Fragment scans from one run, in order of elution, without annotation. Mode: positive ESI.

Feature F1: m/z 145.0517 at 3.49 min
74.9997 | 6
83.0039 | 5
83.9980 | 5
84.9134 | 12
89.0113 | 69
97.0144 | 6
98.9306 | 8
101.0058 | 5
103.0213 | 26
108.9702 | 5
121.9041 | 10
126.9743 | 9
131.9764 | 8
145.0518 | 100

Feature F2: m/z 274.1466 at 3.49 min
86.0465 | 10
87.0149 | 8
88.0338 | 9
100.0182 | 8
120.0045 | 11
132.9709 | 9
152.9821 | 9
166.9346 | 10
179.0218 | 8
232.9539 | 8
253.9267 | 10
254.1318 | 19
257.0013 | 9
274.1457 | 100

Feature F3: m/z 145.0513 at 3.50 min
83.0054 | 9
86.9967 | 9
89.0118 | 41
94.9764 | 12
103.0217 | 25
107.0191 | 13
109.0458 | 7
118.0066 | 6
118.0238 | 15
125.0289 | 6
128.0055 | 8
135.9810 | 13
145.0516 | 100

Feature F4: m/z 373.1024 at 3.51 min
131.0232 | 14
143.0139 | 20
147.0465 | 13
159.0423 | 32
171.0333 | 13
173.9242 | 16
175.9296 | 14
199.0576 | 26
213.0659 | 32
239.0659 | 43
337.0994 | 22
355.1024 | 100
356.1045 | 19
373.0984 | 43

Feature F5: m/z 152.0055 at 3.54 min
91.9747 | 16
100.9791 | 13
107.9835 | 27
109.9984 | 28
115.9043 | 26
117.9939 | 58
123.9881 | 26
129.0045 | 100
130.9958 | 44
131.9685 | 35
136.9961 | 42
138.0000 | 98
139.9986 | 57
145.0030 | 25

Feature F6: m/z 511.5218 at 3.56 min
135.0499 | 8
200.9107 | 8
212.9074 | 8
218.9140 | 8
278.9107 | 19
279.9326 | 13
480.8734 | 12
491.0176 | 12
491.5190 | 13
500.0157 | 100
500.5211 | 58
501.0159 | 14
501.5323 | 9
511.5200 | 21

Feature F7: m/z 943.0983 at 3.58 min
84.9822 | 11
128.9913 | 13
140.9496 | 20
146.9944 | 18
203.0846 | 8
405.1691 | 7
423.1703 | 72
424.1729 | 21
441.1730 | 100
442.1763 | 32
599.1218 | 32
617.1279 | 9
635.1284 | 8
797.1073 | 9

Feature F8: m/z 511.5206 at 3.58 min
159.0435 | 12
161.0557 | 9
200.9133 | 13
236.9230 | 10
279.9396 | 11
320.9091 | 10
480.8686 | 15
481.8766 | 11
491.0131 | 17
491.5230 | 9
500.0197 | 100
500.5207 | 95
501.0185 | 22
511.5194 | 30

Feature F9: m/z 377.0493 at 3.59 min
80.9006 | 8
83.9961 | 9
101.9966 | 10
118.0023 | 10
120.0172 | 18
169.0200 | 9
184.9517 | 15
188.0648 | 9
238.8839 | 9
245.0162 | 14
268.0097 | 16
318.9592 | 11
332.7725 | 15
377.0485 | 100

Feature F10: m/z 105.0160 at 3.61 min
79.0098 | 10
103.0010 | 13
105.0157 | 100

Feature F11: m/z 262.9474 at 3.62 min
83.9991 | 14
90.9486 | 11
102.0439 | 10
106.9915 | 11
115.9485 | 14
116.8727 | 14
136.0115 | 19
176.9388 | 10
182.9431 | 13
199.0158 | 11
199.9690 | 14
210.9027 | 9
214.9797 | 9
262.9461 | 100

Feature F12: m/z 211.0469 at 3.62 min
85.0222 | 6
98.0068 | 12
114.0301 | 7
117.9214 | 9
126.0130 | 7
128.0091 | 8
137.0042 | 6
138.0610 | 11
147.9344 | 7
153.9981 | 26
155.0786 | 11
183.0612 | 11
208.9627 | 9
211.0455 | 100

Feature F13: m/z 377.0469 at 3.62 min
120.0203 | 30
141.9583 | 7
166.0072 | 12
190.9946 | 8
208.9649 | 12
209.0264 | 8
285.1326 | 8
287.0232 | 12
316.8580 | 7
321.9801 | 8
330.9643 | 8
334.8683 | 9
375.0480 | 7
377.0499 | 100

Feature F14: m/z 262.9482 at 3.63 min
86.0500 | 7
190.8207 | 12
190.9481 | 5
191.9802 | 13
201.9814 | 6
215.9402 | 13
215.9647 | 6
218.0155 | 8
260.9581 | 8
262.9472 | 100

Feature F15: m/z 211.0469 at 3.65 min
83.0056 | 5
86.0528 | 23
98.0092 | 4
100.0226 | 4
114.0361 | 5
119.0336 | 5
127.0241 | 5
153.9980 | 6
154.9911 | 5
166.0478 | 5
183.0646 | 13
187.9396 | 4
188.9950 | 4
211.0475 | 100

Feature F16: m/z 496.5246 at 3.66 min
161.0582 | 10
170.9176 | 10
188.9187 | 11
274.9154 | 9
322.8824 | 17
342.4174 | 10
390.0093 | 9
450.8724 | 9
476.0098 | 21
476.5140 | 17
485.0189 | 100
485.5257 | 54
486.0233 | 19
496.5286 | 14

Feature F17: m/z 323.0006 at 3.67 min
117.0156 | 9
129.0068 | 7
129.9642 | 7
151.0396 | 7
152.9873 | 9
162.9366 | 6
183.0105 | 7
220.9366 | 7
235.0268 | 11
271.0101 | 10
274.9904 | 7
312.9022 | 8
321.0968 | 8
322.9994 | 100

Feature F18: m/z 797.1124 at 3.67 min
140.9477 | 29
149.0625 | 19
162.9800 | 14
177.0801 | 17
203.0872 | 28
207.0790 | 18
217.0920 | 19
247.0926 | 19
423.1705 | 100
424.1829 | 23
441.1751 | 45
442.1738 | 19
599.1272 | 15
797.1163 | 26

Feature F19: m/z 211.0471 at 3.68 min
86.0487 | 6
98.0095 | 3
109.0467 | 3
125.0403 | 5
138.0603 | 6
149.0575 | 5
151.0746 | 10
154.0015 | 7
167.0670 | 7
183.0648 | 12
186.9847 | 3
195.0504 | 18
201.0334 | 5
211.0470 | 100

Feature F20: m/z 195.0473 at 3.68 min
109.0455 | 44
119.0224 | 19
125.0308 | 44
131.9072 | 22
134.9774 | 64
137.0652 | 21
139.0128 | 42
149.0648 | 48
151.0744 | 100
153.9981 | 21
157.9561 | 21
167.0724 | 25
174.9506 | 27
195.0448 | 50

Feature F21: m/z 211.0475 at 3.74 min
83.0422 | 4
86.0504 | 16
98.0078 | 10
127.0253 | 4
138.0599 | 10
154.0004 | 4
161.9341 | 4
167.9996 | 4
168.9307 | 4
183.0659 | 19
184.0590 | 4
187.0240 | 4
193.9871 | 4
211.0469 | 100

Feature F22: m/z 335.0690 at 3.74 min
82.8997 | 10
116.0092 | 13
120.0352 | 10
184.8342 | 13
185.9656 | 12
223.9692 | 10
244.9872 | 14
270.9449 | 12
273.1182 | 14
295.8833 | 15
315.9770 | 11
330.9779 | 22
333.0721 | 13
335.0706 | 100

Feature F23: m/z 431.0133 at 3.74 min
108.0364 | 7
118.9951 | 6
132.9765 | 13
133.0015 | 100
186.0393 | 8
187.8982 | 6
198.9624 | 7
231.9547 | 7
278.9987 | 7
296.9982 | 30
332.1859 | 8
355.0098 | 6
404.1704 | 7
425.8763 | 6

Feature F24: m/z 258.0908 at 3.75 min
80.9885 | 2
86.0509 | 77
87.0516 | 6
127.0506 | 16
132.0382 | 100
133.0413 | 7
141.0239 | 4
175.9492 | 2
208.9663 | 2
212.0752 | 2
212.1028 | 4
255.1190 | 2
258.0914 | 10

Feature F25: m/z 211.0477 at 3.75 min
83.0386 | 4
86.0499 | 11
98.0074 | 6
128.9144 | 4
133.9448 | 4
138.0577 | 12
155.0766 | 4
183.0597 | 4
184.1099 | 5
187.0200 | 5
189.0045 | 5
191.0253 | 5
196.0262 | 7
211.0487 | 100

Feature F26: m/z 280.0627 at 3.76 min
116.9288 | 81
130.9488 | 71
132.1303 | 39
140.9891 | 61
156.0034 | 65
180.9317 | 68
185.0477 | 61
195.0311 | 58
200.8996 | 81
210.9390 | 58
212.1072 | 100
242.9109 | 90
251.0128 | 52
264.1449 | 35

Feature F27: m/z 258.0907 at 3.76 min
82.0291 | 3
83.0434 | 3
86.0498 | 67
87.0536 | 3
127.0510 | 26
128.0493 | 3
132.0391 | 100
133.0414 | 4
135.9998 | 2
212.0837 | 3
212.1048 | 4
216.9703 | 2
235.0080 | 3
258.0874 | 6

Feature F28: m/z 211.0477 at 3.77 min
86.0487 | 12
98.0110 | 4
110.9176 | 4
112.9764 | 5
149.8723 | 5
153.9994 | 11
154.8609 | 4
155.0634 | 4
178.0151 | 6
183.0144 | 4
183.0695 | 9
184.0716 | 7
187.0129 | 5
211.0475 | 100

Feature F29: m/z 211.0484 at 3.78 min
85.9897 | 5
86.0513 | 13
98.0097 | 11
100.0247 | 3
109.0439 | 5
125.0102 | 3
138.0634 | 8
154.0013 | 6
183.0482 | 3
183.0657 | 5
184.0676 | 4
187.0157 | 4
200.9053 | 3
211.0488 | 100

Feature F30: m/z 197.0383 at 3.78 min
98.0140 | 6
124.0566 | 3
125.0577 | 2
126.0242 | 4
127.8778 | 3
141.0195 | 3
154.0023 | 6
169.0556 | 15
181.9982 | 6
184.9910 | 3
192.9610 | 3
197.0393 | 100

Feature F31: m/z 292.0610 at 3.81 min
79.0121 | 4
96.0400 | 4
102.9994 | 3
120.0218 | 100
121.0306 | 3
127.0105 | 4
127.0493 | 4
148.9883 | 5
166.0076 | 76
167.0115 | 13
167.9283 | 3
245.9859 | 3
267.9411 | 3
292.0609 | 5

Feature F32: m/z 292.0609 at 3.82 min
109.0469 | 3
120.0219 | 81
121.0265 | 8
127.0523 | 11
148.9909 | 6
166.0093 | 100
167.0111 | 4
263.0095 | 2

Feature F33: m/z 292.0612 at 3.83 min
82.9761 | 2
93.0283 | 3
107.0017 | 2
120.0219 | 71
121.0255 | 4
127.0525 | 6
130.9870 | 4
148.9883 | 5
156.0201 | 3
166.0096 | 100
167.0169 | 12
190.8565 | 2
192.0519 | 2
254.9001 | 2

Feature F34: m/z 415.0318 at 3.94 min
79.0078 | 3
91.0077 | 2
93.0216 | 2
107.0329 | 11
119.0284 | 100
120.0317 | 7
135.0166 | 11
147.0001 | 3
415.0372 | 2

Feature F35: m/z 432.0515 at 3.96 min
107.0322 | 7
119.0284 | 100
120.0316 | 6
128.9951 | 9
133.0012 | 15
135.0157 | 49
136.0192 | 10
145.0303 | 3
146.9986 | 7
281.0126 | 10
299.9813 | 11
308.9804 | 4
366.9875 | 4
415.0338 | 5

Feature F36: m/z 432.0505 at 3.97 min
107.0337 | 19
110.9858 | 4
114.9998 | 4
119.0277 | 100
120.0314 | 11
121.0356 | 5
128.9924 | 12
133.0022 | 6
135.0168 | 40
259.0104 | 4
281.0168 | 15
299.9767 | 4
299.9962 | 5
415.0288 | 15

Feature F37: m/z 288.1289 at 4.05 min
86.0514 | 7
88.0301 | 38
89.0344 | 8
106.0357 | 100
130.9380 | 7
137.0057 | 7
160.8419 | 9
170.9684 | 7
178.9258 | 7
227.0989 | 14
230.9892 | 7
257.7999 | 10
270.1286 | 9
288.1274 | 62

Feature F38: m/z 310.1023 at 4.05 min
126.0342 | 9
144.9412 | 7
152.9944 | 9
172.8709 | 9
173.9202 | 12
213.0060 | 8
235.9286 | 7
244.0605 | 8
248.9189 | 8
249.0134 | 8
268.9704 | 8
270.9802 | 9
306.9349 | 16
310.1047 | 100

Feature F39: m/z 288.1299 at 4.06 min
86.0490 | 7
88.0278 | 13
106.0354 | 100
134.0086 | 8
178.0773 | 6
199.9523 | 10
206.8428 | 7
216.9823 | 6
224.0664 | 8
242.0258 | 8
246.8765 | 9
254.8650 | 7
270.1278 | 7
274.8799 | 7

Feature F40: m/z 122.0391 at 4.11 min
79.0135 | 8
97.9456 | 2
105.0190 | 100
106.0210 | 11
109.9587 | 3
122.0392 | 26

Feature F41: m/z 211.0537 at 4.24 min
86.0525 | 43
113.9138 | 10
114.0371 | 10
125.0384 | 9
137.0124 | 9
141.0285 | 10
146.9326 | 9
154.0101 | 13
157.9602 | 15
166.0461 | 10
171.8890 | 9
183.0716 | 27
209.0430 | 9
211.0530 | 100

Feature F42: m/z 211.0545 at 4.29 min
81.0290 | 4
86.0530 | 12
98.0117 | 6
112.9038 | 4
114.0379 | 5
125.9848 | 7
127.0312 | 7
170.9268 | 5
183.0683 | 7
186.8836 | 4
187.9551 | 6
207.0058 | 4
208.9744 | 4
211.0549 | 100

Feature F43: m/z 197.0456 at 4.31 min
98.0122 | 7
100.0088 | 9
115.9062 | 8
120.8997 | 6
141.0778 | 7
154.0062 | 7
169.0596 | 15
197.0451 | 100

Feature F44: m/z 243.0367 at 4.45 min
120.0272 | 14
153.9965 | 8
179.9412 | 10
181.0171 | 11
183.0033 | 7
188.9238 | 9
191.9260 | 7
196.9305 | 14
197.0327 | 10
222.8730 | 8
228.9831 | 7
237.0035 | 9
240.9593 | 10
243.0368 | 100

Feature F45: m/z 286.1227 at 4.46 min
85.0609 | 11
86.0560 | 59
90.0130 | 7
95.0365 | 11
132.0437 | 100
155.0786 | 16
157.0352 | 7
179.9493 | 8
192.7676 | 7
206.9471 | 6
220.9026 | 8
223.0669 | 8
228.8089 | 6
243.0377 | 15

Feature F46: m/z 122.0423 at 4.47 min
78.9418 | 2
79.0184 | 5
103.0086 | 3
105.0217 | 100
106.0250 | 11
109.9819 | 3
122.0441 | 18

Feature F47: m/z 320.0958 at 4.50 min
74.9359 | 8
91.0082 | 8
95.0447 | 7
113.0087 | 10
120.0259 | 61
121.0302 | 15
137.0771 | 10
156.0821 | 7
166.0163 | 100
236.9346 | 11
247.9316 | 7
278.8891 | 7
289.9889 | 8
318.0377 | 14

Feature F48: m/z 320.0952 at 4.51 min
95.0410 | 9
102.9231 | 12
103.0115 | 24
120.0257 | 100
129.0501 | 10
155.0751 | 53
166.0174 | 66
167.0128 | 10
172.9339 | 8
177.9905 | 10
192.9547 | 9
232.9910 | 10
275.0396 | 11
295.9534 | 9

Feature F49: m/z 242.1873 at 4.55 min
85.0603 | 18
91.0180 | 9
98.0187 | 10
112.0600 | 9
158.0335 | 7
180.9567 | 10
185.0514 | 9
200.1140 | 7
214.9250 | 7
217.0504 | 7
218.9370 | 10
225.0753 | 8
235.9606 | 7
242.1861 | 100

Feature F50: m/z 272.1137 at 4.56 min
85.0585 | 9
90.0122 | 100
91.0111 | 10
95.0416 | 10
102.0459 | 3
128.9272 | 4
170.9770 | 4
183.0947 | 13
184.1123 | 5
191.0084 | 15
211.0618 | 5
251.0353 | 3
254.9348 | 3
272.1110 | 8

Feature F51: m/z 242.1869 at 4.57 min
98.0237 | 5
139.0427 | 5
154.0098 | 7
175.9279 | 4
177.1024 | 3
179.9483 | 5
181.0103 | 5
197.0592 | 4
206.9220 | 4
210.0547 | 5
214.9337 | 4
225.0292 | 6
227.0377 | 4
242.1881 | 100

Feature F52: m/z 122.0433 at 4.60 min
103.0071 | 4
105.0217 | 100
106.0264 | 10
122.0440 | 30

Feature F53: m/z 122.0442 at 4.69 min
79.0150 | 4
103.0076 | 3
105.0233 | 100
106.0268 | 10
122.0432 | 13

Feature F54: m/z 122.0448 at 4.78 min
79.0164 | 4
80.0196 | 4
87.9823 | 4
103.0122 | 4
104.9956 | 3
105.0233 | 100
106.0270 | 10
111.9469 | 2
117.9583 | 2
122.0441 | 17

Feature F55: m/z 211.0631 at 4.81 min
86.0559 | 17
98.0227 | 6
100.0321 | 4
125.9327 | 5
148.9567 | 3
154.0114 | 16
166.0517 | 3
166.9555 | 5
183.0793 | 13
211.0625 | 100

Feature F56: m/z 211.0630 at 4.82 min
84.9211 | 3
86.0570 | 13
95.0429 | 3
98.0198 | 5
101.0138 | 3
138.0704 | 4
139.0150 | 3
166.0582 | 3
167.0240 | 2
178.9520 | 3
182.0565 | 2
183.0772 | 5
198.8991 | 2
211.0636 | 100

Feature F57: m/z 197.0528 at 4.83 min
124.0613 | 8
133.9139 | 5
141.0830 | 8
154.0189 | 15
155.0228 | 7
168.9441 | 5
169.0654 | 8
172.8871 | 7
172.9118 | 10
174.9026 | 7
180.0330 | 6
182.9378 | 8
185.0002 | 9
197.0544 | 100

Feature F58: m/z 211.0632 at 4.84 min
86.0565 | 14
95.0441 | 3
98.0168 | 3
111.9800 | 5
114.0522 | 3
138.0482 | 4
138.0697 | 4
140.9425 | 4
154.0079 | 16
168.0370 | 3
180.0133 | 4
180.9179 | 4
183.0768 | 11
211.0629 | 100

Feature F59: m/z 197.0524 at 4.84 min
98.0131 | 9
100.0310 | 13
107.9877 | 6
124.0673 | 16
136.0486 | 6
140.8905 | 6
143.0025 | 11
153.0044 | 12
154.0010 | 12
169.0520 | 10
172.9801 | 8
173.0127 | 10
197.0527 | 100

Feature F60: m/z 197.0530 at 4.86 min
91.0160 | 3
98.0206 | 6
100.0351 | 4
108.9130 | 3
117.9051 | 3
117.9572 | 3
124.0252 | 6
124.0623 | 4
154.0132 | 7
156.0298 | 4
163.9830 | 3
169.0674 | 16
193.0445 | 3
197.0537 | 100

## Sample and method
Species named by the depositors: Homo sapiens
Instrument: maXis
Extract: SPE, 100% methanol elution
Setting: aerobic
Strain: Lactobacillus gasseri 224-1
Method: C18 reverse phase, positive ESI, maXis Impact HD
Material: culture supernatant
Medium: tryptic soy broth
Project: HMP cultures full set
